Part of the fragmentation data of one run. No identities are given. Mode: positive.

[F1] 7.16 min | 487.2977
mz:251.109 int:165; mz:264.051 int:235; mz:319.108 int:346
mz:331.245 int:159; mz:375.172 int:714; mz:425.283 int:146
mz:432.268 int:184; mz:451.239 int:174; mz:485.113 int:396
mz:487.292 int:999

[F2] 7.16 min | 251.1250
mz:163.079 int:146; mz:196.063 int:264; mz:234.957 int:207
mz:249.146 int:162; mz:251.124 int:999

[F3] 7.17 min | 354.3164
mz:117.072 int:194; mz:158.953 int:187; mz:162.065 int:158
mz:163.114 int:192; mz:167.143 int:141; mz:195.204 int:162
mz:285.269 int:150; mz:331.303 int:999; mz:349.307 int:235
mz:354.315 int:424

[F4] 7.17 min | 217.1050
mz:123.113 int:225; mz:133.931 int:250; mz:163.109 int:134
mz:217.106 int:999

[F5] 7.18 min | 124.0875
mz:123.090 int:52; mz:123.116 int:47; mz:123.970 int:47
mz:124.017 int:50; mz:124.041 int:323; mz:124.086 int:999

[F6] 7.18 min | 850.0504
mz:357.965 int:111; mz:537.873 int:118; mz:543.962 int:138
mz:563.966 int:148; mz:563.995 int:110; mz:583.992 int:118
mz:675.984 int:118; mz:807.990 int:999; mz:809.029 int:120
mz:850.055 int:700

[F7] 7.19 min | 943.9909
mz:216.126 int:120; mz:226.944 int:123; mz:281.104 int:100
mz:295.875 int:96; mz:299.191 int:70; mz:471.274 int:68
mz:499.050 int:66; mz:550.903 int:80; mz:567.129 int:73
mz:943.992 int:999

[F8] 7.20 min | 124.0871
mz:123.967 int:74; mz:124.036 int:105; mz:124.086 int:999
mz:124.111 int:54

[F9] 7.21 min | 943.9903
mz:262.955 int:136; mz:335.054 int:143; mz:337.105 int:120
mz:345.123 int:165; mz:376.157 int:120; mz:469.045 int:104
mz:583.317 int:107; mz:672.676 int:97; mz:748.041 int:84
mz:943.983 int:999

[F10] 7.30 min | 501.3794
mz:177.110 int:139; mz:195.103 int:157; mz:242.279 int:114
mz:274.164 int:168; mz:309.170 int:121; mz:310.167 int:103
mz:320.151 int:145; mz:439.211 int:101; mz:498.261 int:114
mz:501.383 int:999

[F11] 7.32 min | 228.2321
mz:186.952 int:58; mz:228.235 int:999

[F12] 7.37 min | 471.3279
mz:123.081 int:107; mz:289.073 int:100; mz:315.050 int:120
mz:353.291 int:111; mz:407.228 int:111; mz:444.327 int:116
mz:469.302 int:166; mz:469.422 int:115; mz:469.461 int:140
mz:471.334 int:999

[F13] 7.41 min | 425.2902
mz:124.086 int:29; mz:181.082 int:25; mz:251.048 int:21
mz:277.040 int:24; mz:295.196 int:40; mz:298.193 int:23
mz:339.199 int:30; mz:349.209 int:21; mz:423.212 int:37
mz:425.288 int:999

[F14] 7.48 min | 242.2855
mz:147.118 int:83; mz:242.283 int:999

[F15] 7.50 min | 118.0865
mz:94.942 int:274; mz:118.086 int:999

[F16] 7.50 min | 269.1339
mz:167.145 int:612; mz:195.104 int:677; mz:209.148 int:526
mz:267.162 int:999

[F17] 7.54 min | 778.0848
mz:117.090 int:205; mz:133.000 int:202; mz:215.958 int:255
mz:299.950 int:326; mz:503.975 int:213; mz:693.996 int:999
mz:694.985 int:425; mz:710.965 int:213; mz:736.039 int:216
mz:778.078 int:248

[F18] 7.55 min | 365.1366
mz:167.034 int:71; mz:190.046 int:85; mz:221.034 int:92
mz:235.096 int:80; mz:237.108 int:76; mz:305.145 int:68
mz:305.246 int:58; mz:345.163 int:132; mz:363.185 int:62
mz:365.133 int:999

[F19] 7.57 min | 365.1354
mz:194.871 int:110; mz:249.109 int:70; mz:262.041 int:132
mz:331.299 int:82; mz:341.177 int:110; mz:343.213 int:87
mz:363.177 int:162; mz:363.206 int:82; mz:363.253 int:90
mz:365.133 int:999

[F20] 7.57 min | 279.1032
mz:173.044 int:999; mz:174.045 int:204; mz:181.079 int:210
mz:191.089 int:229; mz:222.124 int:169; mz:224.133 int:110
mz:231.990 int:172; mz:233.174 int:122; mz:234.021 int:100
mz:244.128 int:132

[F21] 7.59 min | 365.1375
mz:123.040 int:55; mz:177.119 int:72; mz:179.180 int:50
mz:234.972 int:52; mz:247.127 int:84; mz:307.154 int:44
mz:363.135 int:43; mz:363.190 int:54; mz:363.261 int:45
mz:365.133 int:999

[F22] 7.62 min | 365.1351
mz:99.043 int:96; mz:109.103 int:122; mz:120.985 int:101
mz:291.162 int:73; mz:309.164 int:94; mz:323.138 int:80
mz:347.313 int:101; mz:363.177 int:71; mz:363.283 int:94
mz:365.137 int:999

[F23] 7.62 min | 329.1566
mz:154.972 int:156; mz:171.033 int:108; mz:194.095 int:173
mz:199.091 int:170; mz:207.127 int:144; mz:255.125 int:153
mz:268.270 int:113; mz:271.079 int:136; mz:327.248 int:144
mz:329.156 int:999

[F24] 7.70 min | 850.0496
mz:175.989 int:92; mz:234.898 int:109; mz:239.131 int:84
mz:454.940 int:95; mz:471.965 int:108; mz:635.953 int:92
mz:675.967 int:161; mz:808.001 int:999; mz:809.014 int:153
mz:850.052 int:342

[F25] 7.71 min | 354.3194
mz:77.004 int:118; mz:89.045 int:158; mz:217.037 int:129
mz:253.283 int:149; mz:311.123 int:112; mz:313.287 int:254
mz:331.306 int:652; mz:332.306 int:268; mz:349.314 int:108
mz:354.318 int:999

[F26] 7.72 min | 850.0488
mz:175.994 int:105; mz:256.964 int:105; mz:279.126 int:97
mz:348.967 int:119; mz:353.928 int:96; mz:543.967 int:143
mz:675.982 int:202; mz:807.995 int:999; mz:809.012 int:175
mz:850.039 int:492

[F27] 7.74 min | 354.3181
mz:97.101 int:196; mz:99.064 int:138; mz:117.072 int:127
mz:151.111 int:143; mz:162.044 int:143; mz:230.135 int:150
mz:313.294 int:219; mz:331.302 int:999; mz:332.310 int:212
mz:354.318 int:841

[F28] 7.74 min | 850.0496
mz:317.943 int:94; mz:319.921 int:120; mz:359.034 int:93
mz:543.960 int:98; mz:584.984 int:94; mz:736.662 int:110
mz:807.991 int:999; mz:808.993 int:107; mz:809.028 int:162
mz:850.039 int:333

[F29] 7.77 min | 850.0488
mz:227.926 int:150; mz:245.942 int:185; mz:299.926 int:124
mz:431.943 int:139; mz:482.717 int:126; mz:675.977 int:115
mz:676.012 int:115; mz:676.982 int:180; mz:807.996 int:999
mz:809.007 int:239

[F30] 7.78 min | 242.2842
mz:205.191 int:85; mz:242.282 int:999

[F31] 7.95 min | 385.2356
mz:123.038 int:154; mz:179.103 int:378; mz:217.122 int:269
mz:293.177 int:213; mz:311.149 int:133; mz:367.186 int:151
mz:367.327 int:171; mz:383.171 int:230; mz:383.198 int:127
mz:385.239 int:999

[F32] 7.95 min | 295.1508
mz:179.106 int:50; mz:209.063 int:125; mz:251.191 int:162
mz:252.962 int:100; mz:254.237 int:169; mz:256.263 int:999
mz:275.129 int:162; mz:293.141 int:184

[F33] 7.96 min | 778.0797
mz:87.042 int:273; mz:236.955 int:291; mz:427.944 int:309
mz:429.951 int:331; mz:469.253 int:282; mz:561.985 int:354
mz:693.996 int:999; mz:699.408 int:273; mz:736.048 int:300
mz:778.087 int:390

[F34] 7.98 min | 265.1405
mz:207.076 int:70; mz:209.111 int:122; mz:249.127 int:148
mz:265.140 int:999

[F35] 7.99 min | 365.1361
mz:97.063 int:57; mz:100.119 int:95; mz:149.025 int:295
mz:150.028 int:105; mz:197.080 int:100; mz:247.138 int:162
mz:292.091 int:80; mz:349.206 int:88; mz:363.199 int:65
mz:365.132 int:999

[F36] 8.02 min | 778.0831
mz:137.096 int:279; mz:245.929 int:223; mz:369.201 int:247
mz:426.176 int:223; mz:541.965 int:310; mz:561.982 int:341
mz:693.980 int:999; mz:736.047 int:386; mz:737.027 int:247
mz:778.078 int:707

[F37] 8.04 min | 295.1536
mz:123.045 int:198; mz:143.089 int:154; mz:165.082 int:143
mz:181.087 int:127; mz:203.181 int:122; mz:219.206 int:135
mz:237.110 int:138; mz:265.108 int:151; mz:293.187 int:133
mz:295.153 int:999

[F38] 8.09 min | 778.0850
mz:256.276 int:226; mz:297.929 int:275; mz:309.135 int:244
mz:321.110 int:306; mz:389.939 int:226; mz:409.174 int:244
mz:469.968 int:240; mz:694.000 int:999; mz:694.992 int:453
mz:718.307 int:266

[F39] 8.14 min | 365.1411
mz:121.052 int:77; mz:167.050 int:108; mz:208.104 int:93
mz:237.181 int:77; mz:251.123 int:77; mz:307.214 int:100
mz:308.202 int:61; mz:320.186 int:83; mz:325.854 int:83
mz:365.143 int:999

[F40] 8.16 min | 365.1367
mz:117.090 int:230; mz:167.022 int:407; mz:180.117 int:318
mz:195.094 int:654; mz:240.095 int:186; mz:275.187 int:362
mz:307.098 int:645; mz:363.170 int:822; mz:363.234 int:999

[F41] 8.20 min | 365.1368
mz:95.081 int:51; mz:154.091 int:46; mz:157.120 int:41
mz:175.127 int:49; mz:193.080 int:36; mz:247.202 int:32
mz:250.971 int:33; mz:291.248 int:35; mz:363.174 int:39
mz:365.139 int:999

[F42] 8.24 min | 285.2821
mz:85.103 int:155; mz:98.068 int:104; mz:103.081 int:131
mz:159.141 int:108; mz:187.169 int:102; mz:193.154 int:117
mz:206.194 int:104; mz:266.303 int:104; mz:283.238 int:125
mz:285.284 int:999

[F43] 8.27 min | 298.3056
mz:95.055 int:752; mz:122.118 int:517; mz:195.136 int:999
mz:197.150 int:564; mz:239.128 int:564; mz:256.917 int:176
mz:257.236 int:600

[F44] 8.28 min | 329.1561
mz:106.966 int:571; mz:124.097 int:999; mz:137.049 int:561
mz:171.022 int:476; mz:183.060 int:818; mz:193.090 int:704
mz:285.104 int:409; mz:309.238 int:419; mz:311.263 int:561
mz:327.166 int:761

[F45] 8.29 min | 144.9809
mz:98.070 int:146; mz:103.957 int:203; mz:121.968 int:999
mz:128.070 int:87

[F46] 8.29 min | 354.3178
mz:79.027 int:181; mz:141.080 int:317; mz:157.021 int:295
mz:240.114 int:295; mz:243.214 int:195; mz:259.221 int:265
mz:267.255 int:247; mz:314.314 int:549; mz:331.291 int:686
mz:331.317 int:999

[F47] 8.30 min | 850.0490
mz:87.048 int:155; mz:236.968 int:132; mz:320.930 int:128
mz:431.962 int:118; mz:451.948 int:121; mz:589.332 int:129
mz:808.006 int:999; mz:809.010 int:129; mz:847.564 int:119
mz:850.057 int:487

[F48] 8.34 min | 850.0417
mz:175.995 int:241; mz:319.930 int:198; mz:319.953 int:243
mz:449.943 int:165; mz:675.993 int:227; mz:808.001 int:999
mz:808.983 int:321; mz:809.037 int:233; mz:810.009 int:200
mz:850.044 int:449

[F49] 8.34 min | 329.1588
mz:121.057 int:999; mz:137.062 int:791; mz:197.073 int:805
mz:223.112 int:486; mz:272.198 int:610; mz:311.196 int:347
mz:327.094 int:541; mz:327.166 int:819; mz:327.289 int:749

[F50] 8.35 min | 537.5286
mz:281.282 int:280; mz:281.304 int:195; mz:282.286 int:999
mz:282.325 int:183; mz:283.280 int:349; mz:299.315 int:200
mz:300.311 int:214; mz:300.333 int:173; mz:310.319 int:175
mz:405.322 int:175

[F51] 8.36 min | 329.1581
mz:137.057 int:566; mz:148.089 int:433; mz:169.079 int:356
mz:197.083 int:489; mz:207.126 int:999; mz:253.145 int:405
mz:281.131 int:342; mz:327.157 int:601; mz:327.199 int:419
mz:327.345 int:559

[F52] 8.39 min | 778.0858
mz:181.114 int:373; mz:249.149 int:358; mz:289.077 int:318
mz:338.962 int:348; mz:375.016 int:432; mz:378.187 int:318
mz:550.325 int:338; mz:694.006 int:825; mz:694.076 int:333
mz:736.066 int:999

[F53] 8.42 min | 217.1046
mz:148.059 int:210; mz:155.993 int:51; mz:183.124 int:241
mz:217.106 int:999

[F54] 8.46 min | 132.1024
mz:132.087 int:245; mz:132.104 int:999

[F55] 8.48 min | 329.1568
mz:158.968 int:269; mz:162.905 int:397; mz:181.083 int:227
mz:193.084 int:242; mz:197.090 int:257; mz:286.904 int:220
mz:307.213 int:155; mz:327.182 int:242; mz:327.251 int:155
mz:329.153 int:999

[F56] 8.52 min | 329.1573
mz:115.093 int:276; mz:190.101 int:264; mz:197.074 int:244
mz:211.100 int:264; mz:212.997 int:191; mz:265.250 int:264
mz:268.155 int:191; mz:327.146 int:288; mz:327.197 int:235
mz:329.160 int:999

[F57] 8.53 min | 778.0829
mz:277.230 int:232; mz:281.057 int:207; mz:285.011 int:202
mz:349.257 int:205; mz:399.259 int:235; mz:450.946 int:221
mz:693.985 int:999; mz:694.989 int:300; mz:736.023 int:322
mz:778.091 int:609

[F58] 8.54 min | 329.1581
mz:121.059 int:106; mz:123.046 int:169; mz:207.122 int:122
mz:229.110 int:128; mz:285.304 int:96; mz:286.290 int:106
mz:286.320 int:100; mz:313.109 int:94; mz:327.256 int:144
mz:329.155 int:999

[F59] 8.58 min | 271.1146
mz:102.023 int:670; mz:193.119 int:828; mz:201.098 int:749
mz:213.012 int:522; mz:227.179 int:999; mz:236.225 int:306
mz:243.227 int:579; mz:253.214 int:465

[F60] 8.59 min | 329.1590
mz:121.059 int:144; mz:162.906 int:160; mz:225.094 int:144
mz:281.899 int:140; mz:283.150 int:166; mz:291.128 int:138
mz:311.913 int:113; mz:314.665 int:120; mz:327.233 int:349
mz:329.155 int:999

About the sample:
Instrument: maXis
Sample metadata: run type: blank
Data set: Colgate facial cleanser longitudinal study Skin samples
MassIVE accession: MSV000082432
